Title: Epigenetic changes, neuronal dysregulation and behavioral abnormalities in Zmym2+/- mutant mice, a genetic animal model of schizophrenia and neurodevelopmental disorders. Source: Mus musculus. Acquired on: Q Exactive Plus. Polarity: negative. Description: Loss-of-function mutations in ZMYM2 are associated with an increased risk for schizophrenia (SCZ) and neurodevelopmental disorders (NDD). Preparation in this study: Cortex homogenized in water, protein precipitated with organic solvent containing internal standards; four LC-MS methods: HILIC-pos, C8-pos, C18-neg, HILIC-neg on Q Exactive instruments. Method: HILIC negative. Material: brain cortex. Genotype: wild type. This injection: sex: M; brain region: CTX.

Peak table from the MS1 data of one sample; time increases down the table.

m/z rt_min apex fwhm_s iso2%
124.999 5.54 3.9e5 1 -
78.966 5.54 4.9e5 4 -
128.035 5.55 1.4e5 3 -
76.970 5.55 1.5e6 4 -
123.992 5.56 4.0e5 3 -
101.024 5.56 1.8e5 2 -
124.999 5.57 3.9e5 3 -
146.966 5.58 1.1e6 3 -
73.030 5.58 2.7e5 4 -
97.988 5.58 1.8e5 2 -
142.999 5.58 8.5e5 3 -
122.976 5.58 4.1e5 4 -
129.020 5.58 2.0e5 2 -
89.025 5.58 1.4e6 10 -
123.992 5.59 3.9e5 1 -
76.970 5.61 1.5e6 1 -
124.999 5.61 3.7e5 1 -
142.999 5.61 8.7e5 3 -
78.966 5.61 4.2e5 6 -
97.988 5.62 1.8e5 2 -
73.030 5.63 2.4e5 5 -
119.017 5.63 1.4e5 77 -
76.970 5.63 1.4e6 2 -
122.976 5.63 4.5e5 3 -
124.999 5.63 3.9e5 2 -
129.020 5.63 2.0e5 7 -
90.986 5.63 1.3e5 29 -
146.966 5.64 1.1e6 2 -
142.999 5.64 7.9e5 6 -
123.992 5.65 4.7e5 3 -
122.976 5.67 4.2e5 5 -
124.999 5.67 3.6e5 3 -
123.992 5.67 4.0e5 8 -
124.008 5.67 1.3e5 7 -
177.040 5.68 1.5e5 78 -
78.966 5.70 3.6e5 3 -
108.996 5.70 3.0e5 2 -
258.039 5.70 1.4e5 5 -
97.988 5.71 1.7e5 5 -
289.116 5.71 2.8e5 5 -
176.043 5.72 2.2e5 74 -
112.052 5.73 5.5e5 4 -
130.088 5.73 2.1e5 16 -
146.966 5.75 9.4e5 10 -
142.999 5.75 7.0e5 2 -
122.976 5.75 4.1e5 2 -
124.999 5.75 3.3e5 1 -
135.030 5.75 3.9e5 17 -
129.020 5.75 2.0e5 10 -
279.567 5.75 1.3e5 5 -
73.030 5.76 2.2e5 2 -
98.972 5.77 7.3e5 7 -
76.970 5.77 1.5e6 3 -
94.981 5.77 1.2e6 20 -
142.999 5.79 6.7e5 2 -
122.976 5.79 4.0e5 2 -
124.999 5.79 3.2e5 2 -
123.992 5.80 3.7e5 1 -
73.030 5.80 2.4e5 1 -
101.024 5.80 1.3e5 7 -
89.025 5.81 1.3e6 4 -
112.052 5.81 5.2e5 2 -
73.030 5.82 2.5e5 3 -
146.966 5.83 8.5e5 2 -
142.999 5.83 7.1e5 3 -
122.976 5.83 4.7e5 3 -
419.065 5.83 3.7e5 24 -
306.077 5.83 3.5e5 10 -
124.999 5.83 3.1e5 3 -
168.963 5.83 2.3e5 79 -
437.075 5.83 1.5e5 24 -
253.021 5.83 1.3e5 75 -
112.052 5.83 4.9e5 1 -
123.992 5.84 3.6e5 4 -
89.024 5.84 1.2e6 2 -
146.966 5.85 7.5e5 3 -
445.054 5.85 1.4e6 5 3
467.036 5.86 1.8e5 5 -
94.981 5.86 1.2e6 7 -
124.999 5.87 3.2e5 2 -
122.976 5.87 3.5e5 1 -
97.988 5.87 1.5e5 3 -
89.024 5.88 1.3e6 3 -
123.992 5.89 3.5e5 1 -
167.998 5.89 1.4e5 5 -
122.976 5.89 4.4e5 3 -
97.988 5.90 1.5e5 2 -
120.013 5.91 2.1e5 5 6
239.017 5.91 1.7e5 5 8
98.972 5.92 4.3e5 3 -
89.025 5.92 1.2e6 2 -
123.992 5.92 3.6e5 2 -
73.030 5.92 2.5e5 2 -
146.966 5.92 8.5e5 8 -
112.052 5.92 5.0e5 9 -
97.988 5.92 1.6e5 3 -
124.999 5.93 3.3e5 3 -
130.087 5.93 1.9e5 2 -
129.020 5.93 1.7e5 4 -
71.014 5.93 3.2e5 9 -
98.972 5.94 3.9e5 2 -
123.992 5.94 3.5e5 1 -
73.030 5.94 2.5e5 3 -
78.959 5.94 2.0e5 2 -
433.297 5.95 4.9e5 81 -
122.976 5.95 4.3e5 2 -
124.999 5.95 3.3e5 1 -
123.992 5.96 3.6e5 13 -
130.088 5.96 2.0e5 4 -
124.999 5.97 2.9e5 3 -
97.988 5.97 1.5e5 1 -
76.970 5.97 1.5e6 12 -
71.014 5.97 3.9e5 3 -
89.025 5.98 1.2e6 3 -
97.988 5.98 1.5e5 1 -
98.972 5.99 3.3e5 2 -
71.014 5.99 3.9e5 1 -
122.976 6.00 4.3e5 2 -
135.030 6.01 3.9e5 27 -
142.999 6.02 7.2e5 14 -
146.966 6.02 7.0e5 23 -
71.014 6.02 4.6e5 3 -
124.999 6.02 3.0e5 3 -
132.030 6.02 1.7e5 9 -
76.970 6.02 1.5e6 3 -
155.947 6.02 6.8e5 62 -
99.009 6.02 4.3e5 13 -
89.024 6.03 1.2e6 1 -
78.959 6.03 7.8e5 3 -
89.024 6.04 1.2e6 3 -
97.988 6.04 1.6e5 5 -
94.981 6.05 1.4e6 7 -
78.959 6.05 9.0e5 4 -
242.080 6.05 7.8e5 12 -
90.986 6.05 1.3e5 29 -
112.052 6.06 5.3e5 3 -
169.047 6.06 2.1e5 12 -
122.985 6.06 2.0e5 12 -
71.014 6.06 4.7e5 2 -
130.087 6.06 2.1e5 6 -
99.009 6.07 4.2e5 19 -
122.976 6.08 4.7e5 3 -
124.999 6.08 3.0e5 2 -
129.020 6.08 2.2e5 11 -
511.329 6.08 1.4e5 85 -
449.292 6.08 1.3e5 83 -
112.052 6.09 5.5e5 2 -
89.025 6.09 1.2e6 1 -
97.988 6.09 1.5e5 2 -
71.014 6.10 5.1e5 7 -
124.999 6.10 3.3e5 2 -
73.030 6.10 2.3e5 2 -
78.959 6.11 8.1e5 1 -
174.955 6.11 5.8e5 75 -
186.974 6.11 4.7e5 78 -
130.087 6.11 1.9e5 2 -
390.255 6.13 1.4e5 81 -
97.988 6.13 1.5e5 3 -
124.999 6.14 2.7e5 3 -
73.030 6.14 2.6e5 3 -
96.976 6.14 3.1e5 2 -
112.052 6.15 5.6e5 3 -
122.976 6.15 5.0e5 5 -
130.087 6.15 2.0e5 2 -
97.988 6.16 1.4e5 3 -
112.052 6.17 5.0e5 2 -
123.992 6.17 2.9e5 1 -
130.087 6.17 1.9e5 1 -
73.030 6.17 2.7e5 2 -
142.999 6.18 4.9e5 4 -
123.992 6.19 3.2e5 3 -
96.976 6.19 3.0e5 2 -
89.025 6.19 1.3e6 2 -
73.030 6.19 2.5e5 1 -
129.020 6.19 1.5e5 3 -
130.088 6.20 2.0e5 2 -
102.056 6.20 1.8e5 14 -
112.052 6.21 5.0e5 2 -
96.976 6.21 2.8e5 1 -
73.030 6.21 2.6e5 3 -
122.976 6.21 4.7e5 2 -
71.014 6.21 4.6e5 1 -
97.988 6.22 1.5e5 2 -
124.999 6.23 2.5e5 2 -
123.992 6.23 3.0e5 2 -
173.958 6.24 8.4e5 66 5
156.944 6.24 4.8e5 76 -
71.014 6.24 4.6e5 2 -
232.925 6.24 1.3e6 68 -
89.025 6.25 1.2e6 4 -
292.892 6.25 3.4e5 58 -
78.966 6.25 1.3e5 6 -
97.988 6.25 1.4e5 4 -
71.014 6.26 5.0e5 2 -
115.004 6.26 3.2e5 18 -
130.088 6.26 1.9e5 4 -
407.282 6.28 4.2e5 168 -
89.025 6.29 1.3e6 2 -
96.976 6.29 2.8e5 6 -
155.947 6.31 7.5e5 16 -
71.014 6.31 5.4e5 4 -
73.030 6.31 2.6e5 4 -
229.083 6.31 1.4e5 6 -
130.087 6.32 2.1e5 2 -
94.981 6.32 1.3e6 25 -
173.958 6.33 8.5e5 10 -
130.051 6.33 2.4e5 2 -
89.025 6.34 1.1e6 2 -
122.976 6.34 4.7e5 4 -
233.925 6.34 2.0e5 64 -
129.020 6.34 1.5e5 2 -
115.004 6.34 4.6e5 4 -
234.922 6.34 1.3e5 65 -
89.025 6.35 1.1e6 2 -
88.040 6.35 5.6e5 2 -
141.017 6.36 1.2e6 2 -
142.999 6.36 4.4e5 6 -
114.020 6.37 4.3e5 2 -
124.999 6.37 2.6e5 5 -
115.004 6.37 6.8e5 2 -
128.035 6.37 1.7e5 4 -
112.052 6.38 5.1e5 7 -
73.030 6.38 2.7e5 4 -
141.017 6.38 1.1e6 4 -
130.088 6.38 1.9e5 5 -
115.004 6.39 1.0e6 1 -
128.035 6.39 2.8e5 1 -
78.959 6.40 1.3e6 2 -
122.976 6.40 4.0e5 3 -
123.992 6.40 2.8e5 5 -
241.060 6.40 1.9e5 7 -
112.041 6.41 4.5e5 2 -
243.161 6.41 1.3e5 9 -
73.030 6.41 3.0e5 2 -
96.976 6.41 2.5e5 2 -
128.035 6.42 4.2e5 2 -
132.030 6.42 3.7e5 2 -
259.018 6.43 1.8e5 5 -
203.068 6.43 1.4e5 6 -
123.992 6.43 3.2e5 9 -
124.999 6.43 2.6e5 6 -
202.073 6.44 2.1e5 5 -
163.987 6.44 1.5e5 15 -
205.072 6.44 2.1e5 8 -
96.993 6.45 3.8e5 2 -
96.976 6.45 2.4e5 7 -
130.087 6.45 2.4e5 7 -
76.970 6.46 1.4e6 2 -
71.014 6.46 1.3e6 1 -
144.067 6.46 5.6e5 5 -
318.988 6.47 1.4e5 5 -
128.036 6.47 8.2e5 3 -
174.033 6.47 8.2e5 3 -
170.046 6.48 4.3e5 6 -
231.063 6.48 1.5e5 5 -
217.989 6.49 1.0e6 7 -
96.993 6.49 8.3e5 2 -
128.036 6.49 7.9e5 2 4
102.056 6.49 3.3e5 7 -
130.046 6.49 3.0e5 2 -
132.030 6.50 1.2e6 4 -
222.015 6.50 2.3e5 6 -
215.129 6.50 1.5e5 5 -
337.043 6.50 1.5e5 8 -
174.033 6.50 1.3e6 2 -
97.988 6.50 1.4e5 8 -
114.016 6.50 1.3e5 3 -
96.993 6.52 1.4e6 2 -
174.064 6.52 2.3e5 2 -
218.067 6.52 1.3e5 5 -
173.082 6.53 2.0e5 7 -
96.993 6.53 1.5e6 1 -
174.062 6.54 2.6e5 4 -
88.038 6.54 2.6e5 4 -
101.024 6.54 2.4e5 6 -
187.098 6.54 4.2e5 9 -
114.015 6.54 1.9e5 3 -
113.044 6.55 5.7e5 7 -
87.960 6.55 3.2e5 7 -
115.000 6.55 1.6e5 3 -
353.017 6.55 1.3e5 3 -
159.066 6.55 1.3e5 3 -
114.137 6.56 1.4e5 7 -
94.981 6.56 9.1e5 2 -
173.821 6.56 3.2e5 2 -
89.038 6.56 2.2e5 5 -
73.116 6.56 1.5e5 3 -
157.034 6.57 1.2e6 6 -
76.970 6.57 1.0e6 3 -
131.048 6.57 3.9e5 7 -
272.009 6.57 2.4e5 5 -
90.045 6.57 2.8e5 5 -
86.061 6.57 1.3e5 6 -
72.009 6.58 5.3e5 7 -
131.052 6.58 1.3e5 7 -
371.072 6.58 1.1e6 6 -
388.049 6.58 2.4e5 3 -
390.255 6.58 1.5e5 3 -
86.025 6.58 1.4e5 6 -
175.038 6.58 1.5e6 7 -
174.263 6.58 1.4e6 7 -
70.030 6.58 1.4e6 7 -
158.035 6.58 1.9e5 3 -
84.046 6.58 1.6e5 4 -
73.116 6.58 1.5e5 5 -
96.009 6.58 1.2e5 4 -
425.002 6.59 4.4e5 4 -
387.046 6.59 1.4e6 5 -
196.023 6.59 6.4e5 7 -
409.027 6.59 2.7e5 4 -
613.143 6.59 1.9e5 5 -
211.997 6.60 8.1e5 7 -
129.019 6.60 7.7e5 2 -
174.267 6.60 3.4e5 7 -
97.996 6.60 2.0e5 1 -
117.008 6.60 2.0e5 5 -
372.075 6.60 1.6e5 7 -
133.014 6.60 1.0e6 1 -
173.484 6.60 1.8e5 5 -
94.981 6.61 9.4e5 3 -
309.974 6.61 3.9e5 5 -
145.051 6.61 2.9e5 4 -
294.000 6.61 2.9e5 3 -
446.983 6.61 2.0e5 6 -
161.046 6.61 1.5e6 9 -
130.057 6.62 3.2e5 4 -
462.957 6.62 1.8e5 4 -
89.024 6.62 1.4e6 15 -
73.030 6.62 6.5e5 4 -
99.045 6.62 5.0e5 10 -
191.056 6.62 1.3e5 2 -
99.009 6.63 2.0e5 1 -
141.017 6.63 8.4e5 6 -
117.019 6.64 1.4e6 2 -
103.040 6.64 8.1e5 2 -
76.970 6.64 1.4e6 2 -
130.023 6.64 4.1e5 2 -
131.035 6.64 3.9e5 2 -
96.976 6.65 2.6e5 3 -
186.041 6.65 1.7e5 3 -
90.986 6.65 1.3e5 6 -
136.937 6.65 1.2e5 8 -
101.024 6.65 7.9e5 3 -
87.045 6.65 3.2e5 4 -
122.976 6.65 2.5e5 2 -
183.024 6.65 1.4e5 65 -
73.030 6.66 1.5e6 2 -
103.040 6.66 1.0e6 3 -
85.030 6.66 9.7e5 2 -
142.999 6.66 2.6e5 5 -
124.999 6.66 2.5e5 4 -
177.041 6.66 1.7e5 7 -
98.972 6.66 1.3e5 38 -
119.017 6.66 1.3e5 80 -
75.009 6.66 1.7e5 3 -
173.009 6.67 7.7e5 5 -
99.009 6.67 4.7e5 2 -
149.034 6.67 1.3e5 4 -
105.019 6.67 1.3e5 5 -
141.017 6.67 1.0e6 8 -
114.999 6.67 1.3e5 5 -
76.970 6.68 1.4e6 3 -
94.981 6.68 1.3e6 5 -
112.052 6.68 6.1e5 31 -
99.009 6.69 4.6e5 1 -
118.023 6.69 1.6e5 5 -
75.009 6.70 2.7e5 2 -
123.992 6.70 2.7e5 4 -
136.033 6.71 1.9e5 6 -
75.009 6.72 2.7e5 2 -
244.971 6.72 2.0e5 6 -
76.970 6.73 1.2e6 2 -
172.986 6.73 5.9e5 6 -
78.959 6.73 6.1e5 5 -
123.992 6.74 2.8e5 6 -
170.970 6.74 1.6e5 3 -
606.075 6.75 5.0e5 6 -
170.970 6.76 2.5e5 1 -
118.993 6.77 1.9e5 203 -
268.947 6.77 2.7e5 4 -
72.017 6.78 2.5e5 8 -
117.008 6.79 5.1e5 7 -
87.009 6.79 3.4e5 9 -
78.966 6.79 1.3e5 15 -
135.019 6.80 9.4e5 2 -
76.970 6.80 1.3e6 3 -
94.981 6.80 1.2e6 3 -
141.017 6.82 1.0e6 3 -
124.999 6.82 2.3e5 11 -
157.015 6.82 1.5e5 3 -
300.050 6.82 3.0e5 6 -
122.976 6.83 3.7e5 2 -
141.017 6.84 9.6e5 1 -
142.999 6.84 2.8e5 2 -
122.976 6.84 4.9e5 2 -
123.992 6.84 2.3e5 2 -
129.020 6.84 1.5e5 2 -
99.009 6.85 2.2e5 18 -
76.970 6.86 1.4e6 2 -
141.017 6.86 1.1e6 3 -
